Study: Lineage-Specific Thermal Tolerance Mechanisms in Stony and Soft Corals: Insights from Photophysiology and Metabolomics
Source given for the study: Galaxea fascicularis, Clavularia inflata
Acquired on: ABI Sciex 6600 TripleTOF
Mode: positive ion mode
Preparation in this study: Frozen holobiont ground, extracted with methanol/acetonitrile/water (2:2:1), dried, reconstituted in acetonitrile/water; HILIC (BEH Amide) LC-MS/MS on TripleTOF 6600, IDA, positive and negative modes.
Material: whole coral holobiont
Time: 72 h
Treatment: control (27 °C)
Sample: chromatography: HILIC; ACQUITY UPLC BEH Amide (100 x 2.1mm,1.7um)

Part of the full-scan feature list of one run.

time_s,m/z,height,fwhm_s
66,383.279,1.1e8,5
66,291.229,7.9e7,7
66,349.274,7.7e7,6
67,367.284,3.0e7,6
68,330.337,6.8e7,7
68,393.276,2.2e7,10
68,98.984,2.2e7,9
68,526.203,1.6e7,11
69,407.292,1.3e8,9
69,424.319,2.3e7,9
71,302.305,6.0e7,8
71,83.060,2.6e7,98
71,97.076,1.6e7,99
76,274.274,5.1e8,9
78,386.399,1.9e7,10
78,318.300,1.0e8,8
78,362.326,1.7e7,9
79,372.383,3.3e8,9
79,204.087,7.8e7,18
79,186.076,2.2e7,19
79,84.045,1.9e7,18
79,126.055,1.8e7,18
80,138.055,2.8e7,19
80,570.398,2.7e7,14
80,548.416,1.9e7,13
81,358.368,1.8e8,8
82,344.352,2.2e8,6
82,246.243,2.7e7,8
84,872.603,5.7e7,26
92,218.211,2.4e7,5
93,401.155,3.3e7,16
94,371.219,3.0e7,11
95,99.055,1.8e7,112
97,257.190,2.1e7,9
98,351.253,7.5e7,9
98,349.237,7.4e7,9
98,528.317,2.3e7,9
99,259.206,1.6e7,9
103,367.284,1.7e7,6
105,546.400,3.5e7,7
105,355.150,2.9e7,58
105,568.382,2.2e7,6
105,124.087,1.6e7,102
106,768.589,4.3e7,35
110,800.603,2.7e8,23
113,349.237,8.2e7,6
113,533.272,2.1e7,6
113,528.317,2.0e7,6
114,766.618,3.8e7,7
114,351.253,2.9e7,6
114,257.190,2.7e7,6
115,118.123,3.2e8,3
117,598.429,3.8e7,8
117,496.363,1.8e7,14
117,100.112,4.0e7,4
118,84.044,3.7e7,6
118,576.447,2.7e7,7
119,198.079,2.3e9,8
119,118.123,5.4e8,5
119,614.206,3.3e7,9
119,236.035,2.7e7,10
119,242.117,1.6e7,7
119,315.195,2.3e8,7
119,220.061,7.2e7,10
119,100.112,4.1e7,5
119,417.133,2.8e7,9
119,609.250,1.7e7,6
120,401.158,2.2e7,9
121,126.055,5.0e7,7
121,168.065,1.7e7,9
121,204.086,2.1e8,9
121,138.055,7.8e7,9
121,186.076,6.3e7,9
121,84.044,5.1e7,5
121,136.087,2.1e7,22
121,144.065,2.1e7,9
121,710.556,1.6e7,5
122,570.397,9.2e7,5
122,548.416,6.4e7,6
122,154.053,2.8e7,7
122,812.615,2.1e7,13
126,828.611,2.4e7,18
128,361.244,5.9e7,13
128,732.613,1.8e7,14
130,704.582,3.8e7,13
133,939.547,4.2e7,3
133,692.582,2.6e7,13
133,716.582,1.8e7,13
134,678.566,4.3e7,11
135,664.551,2.9e7,9
137,522.379,1.8e7,4
138,878.568,5.5e7,3
138,650.535,3.4e7,9
138,654.567,1.9e8,8
138,256.300,8.8e7,3
138,652.551,7.8e7,10
138,636.521,1.6e7,7
139,872.602,3.4e8,3
140,641.554,5.8e7,10
140,228.268,7.2e7,3
